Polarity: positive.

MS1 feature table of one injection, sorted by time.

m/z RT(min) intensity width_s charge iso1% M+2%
429.729 2.82 2.1e4 2 - - -
429.482 2.82 1.9e4 2 - - -
469.259 2.82 1.6e4 2 2 53 -
443.470 2.82 1.5e4 2 2 50 -
590.957 2.82 1.2e4 2 3 115 -
443.720 2.82 1.2e4 2 - - -
866.952 2.82 1.1e4 2 2 94 -
434.732 2.82 7.8e3 2 - - -
272.936 2.82 7.0e3 8 - - -
529.294 2.82 5.8e3 2 - - -
398.705 2.82 5.8e3 3 2 51 -
593.309 2.82 5.5e3 3 2 52 -
513.302 2.82 4.9e3 3 2 38 -
434.231 2.83 3.4e4 3 - - -
521.784 2.83 1.5e4 2 2 59 -
255.945 2.83 1.0e4 8 - - -
519.786 2.83 5.6e3 3 - - -
446.727 2.83 4.2e3 2 - - -
561.330 2.83 4.1e3 2 - - -
476.306 2.84 2.8e4 2 1 19 -
498.945 2.84 2.1e4 2 3 75 -
481.261 2.84 2.1e4 2 - - -
670.320 2.84 6.8e3 2 2 72 -
682.356 2.84 5.0e3 2 2 67 -
459.275 2.84 4.6e3 3 - - -
747.910 2.84 8.7e3 2 2 96 -
511.593 2.84 5.9e3 2 - - -
273.955 2.84 4.9e3 8 - - -
596.309 2.84 4.4e3 2 - - -
307.483 2.85 3.2e4 3 2 22 -
431.997 2.85 1.6e4 3 1 18 -
451.744 2.85 1.3e4 3 - - -
451.991 2.85 1.0e4 2 - - -
597.990 2.85 9.0e3 3 - - -
601.985 2.85 8.5e3 2 3 111 -
279.092 2.85 7.7e3 21 - - -
299.493 2.85 5.4e3 3 2 46 -
308.481 2.85 7.1e3 3 - - -
645.315 2.85 5.6e3 2 - - -
590.308 2.86 4.4e3 1 - - -
454.247 2.86 4.2e3 2 3 68 -
430.567 2.86 5.4e3 2 3 69 -
554.264 2.87 2.2e4 2 3 90 -
434.194 2.87 2.0e4 2 2 28 -
578.254 2.87 1.6e4 2 3 72 -
847.901 2.87 1.5e4 2 2 89 -
566.933 2.87 9.4e3 2 - - -
500.191 2.87 7.3e3 2 2 45 -
481.221 2.87 6.1e3 2 - - -
594.613 2.87 5.9e3 2 3 100 -
519.301 2.87 5.7e3 2 3 68 -
961.429 2.87 5.0e3 2 - - -
625.663 2.87 2.6e4 2 3 102 -
433.941 2.87 1.9e4 2 2 64 -
501.605 2.87 1.4e4 2 3 82 -
470.255 2.87 1.3e4 2 - - -
479.238 2.87 7.2e3 3 - - -
629.845 2.87 6.7e3 2 2 73 -
333.798 2.87 5.6e3 2 3 50 -
479.487 2.87 5.4e3 2 - - -
399.202 2.87 4.3e3 2 - - -
751.896 2.87 4.2e3 2 2 75 -
777.867 2.87 4.2e3 2 - - -
536.583 2.88 3.1e4 2 3 89 -
804.371 2.88 9.6e3 2 2 85 -
322.352 2.88 8.4e3 2 - - -
549.231 2.88 7.8e3 2 3 83 -
478.992 2.88 7.6e3 2 - - -
403.441 2.88 7.3e3 2 - - -
322.551 2.88 7.0e3 2 - - -
360.188 2.88 6.7e3 2 - - -
531.255 2.88 6.4e3 3 3 99 -
412.175 2.88 6.3e3 2 2 41 -
398.695 2.88 6.3e3 2 2 66 -
442.558 2.88 6.2e3 2 - - -
638.314 2.88 5.3e3 3 3 85 -
412.426 2.88 4.9e3 2 - - -
570.799 2.88 4.8e3 3 - - -
452.276 2.89 5.1e3 2 2 57 -
663.340 2.89 4.2e3 3 2 82 -
823.332 2.89 4.1e3 2 2 91 -
562.626 2.90 9.3e3 2 3 94 -
577.551 2.90 8.7e3 2 - - -
577.802 2.90 5.9e3 2 - - -
407.456 2.90 9.9e3 2 2 55 -
543.274 2.90 6.4e3 2 - - -
257.979 2.90 4.2e3 12 - - -
462.742 2.91 2.1e4 2 2 50 -
407.710 2.91 9.9e3 3 - - -
321.478 2.91 6.0e3 2 - - -
445.261 2.91 4.2e3 2 1 38 -
520.331 2.91 1.8e4 2 - - -
525.285 2.91 1.3e4 1 - - -
583.547 2.91 9.3e3 2 2 81 -
593.289 2.92 4.6e3 2 - - -
255.942 2.92 1.1e4 3 - - -
395.526 2.92 4.4e3 2 - - -
394.861 2.93 2.3e4 2 3 53 -
583.803 2.93 2.3e4 2 2 55 -
591.788 2.93 1.8e4 2 2 57 -
471.760 2.93 9.9e3 2 - - -
331.652 2.93 6.2e3 2 - - -
602.775 2.93 4.6e3 2 - - -
471.010 2.93 3.3e4 3 2 54 -
564.318 2.93 2.3e4 2 2 60 -
627.677 2.93 1.3e4 3 3 110 -
304.210 2.93 1.0e4 2 - - -
480.498 2.93 4.6e3 2 - - -
480.750 2.93 4.5e3 2 - - -
532.618 2.94 2.0e4 2 3 93 -
389.200 2.94 5.0e3 2 3 117 -
533.282 2.94 1.0e4 2 - - -
528.789 2.94 4.9e3 1 - - -
298.039 2.94 4.4e3 7 - - -
400.242 2.95 1.6e4 3 3 74 -
610.845 2.95 1.0e4 2 - - -
514.804 2.95 7.6e3 2 2 70 -
273.951 2.95 4.8e3 3 - - -
460.861 2.95 2.7e4 2 3 74 -
345.898 2.95 2.0e4 2 2 30 -
346.148 2.95 1.6e4 2 - - -
690.784 2.95 1.0e4 2 1 32 -
598.780 2.95 1.0e4 2 2 65 -
412.881 2.95 9.6e3 2 3 55 -
442.539 2.95 8.9e3 2 3 76 -
434.220 2.95 7.3e3 2 2 31 -
272.933 2.95 6.7e3 4 - - -
473.513 2.95 6.0e3 2 3 83 -
434.467 2.95 5.3e3 3 - - -
618.822 2.95 4.8e3 2 2 70 -
455.538 2.95 4.4e3 2 - - -
411.835 2.95 4.3e3 2 3 59 -
709.753 2.95 4.1e3 2 2 87 -
691.295 2.96 7.0e3 2 - - -
571.333 2.96 6.5e3 3 2 54 -
682.797 2.96 5.7e3 2 2 75 -
255.945 2.97 1.0e4 3 - - -
441.766 2.97 5.0e3 2 - - -
441.506 2.97 4.5e3 3 - - -
588.344 2.97 4.2e3 2 3 57 -
606.843 2.97 6.0e3 2 - - -
236.999 2.97 5.1e3 27 - - -
564.358 2.98 1.2e4 2 1 25 -
522.207 2.98 6.9e3 2 2 55 -
374.228 2.98 8.7e3 2 - - -
497.773 2.98 5.9e3 2 - - -
498.022 2.98 5.6e3 2 - - -
360.210 2.98 4.9e3 3 - - -
621.986 2.98 4.1e3 2 - - -
459.479 2.99 3.2e4 2 - - -
612.316 2.99 1.6e4 2 - - -
611.969 2.99 1.3e4 2 - - -
612.638 2.99 7.5e3 2 - - -
459.985 2.99 7.1e3 2 - - -
468.967 2.99 4.3e3 2 - - -
441.291 2.99 4.3e3 2 - - -
437.253 3.00 1.2e4 3 2 28 -
405.524 3.00 8.6e3 2 3 63 -
436.753 3.00 8.1e3 2 1 40 -
183.184 3.00 6.1e3 2 - - -
524.778 3.01 6.5e3 2 2 66 -
783.361 3.01 1.6e4 2 - - -
332.095 3.01 5.9e3 2 - - -
241.981 3.02 3.3e4 2 - - -
198.940 3.02 1.8e4 1 - - -
120.080 3.02 8.3e3 3 - - -
231.908 3.02 7.4e3 4 - - -
273.955 3.02 7.0e3 6 - - -
468.713 3.02 6.5e3 3 - - -
255.942 3.02 1.2e4 6 - - -
272.933 3.02 6.7e3 4 - - -
176.554 3.02 4.3e3 34 - - -
783.857 3.03 2.7e4 3 2 74 -
507.774 3.03 1.1e4 2 - - -
523.242 3.03 4.3e3 3 3 59 -
456.673 3.03 4.1e3 2 - - -
535.891 3.03 9.5e3 2 3 55 -
711.907 3.03 6.5e3 4 1 37 -
830.419 3.04 9.2e3 2 2 93 -
608.386 3.04 8.3e3 2 1 29 -
425.203 3.04 7.8e3 2 - - -
566.600 3.04 7.6e3 2 - - -
425.453 3.04 6.5e3 2 - - -
548.277 3.04 5.8e3 2 - - -
613.334 3.04 5.0e3 2 - - -
567.266 3.04 4.7e3 3 - - -
274.137 3.05 1.3e4 2 2 32 -
272.936 3.05 6.6e3 3 - - -
712.408 3.05 4.1e3 3 2 58 -
400.194 3.05 1.0e4 2 - - -
646.845 3.05 9.9e3 2 2 66 -
779.897 3.06 1.5e4 2 2 80 -
532.920 3.06 1.1e4 2 3 88 -
399.940 3.06 7.9e3 2 2 46 -
521.272 3.06 7.2e3 2 - - -
360.214 3.06 5.5e3 2 - - -
540.040 3.06 1.3e4 2 - - -
643.325 3.06 5.1e3 2 1 27 -
719.378 3.06 4.4e3 3 3 106 -
515.420 3.07 2.4e4 2 1 32 -
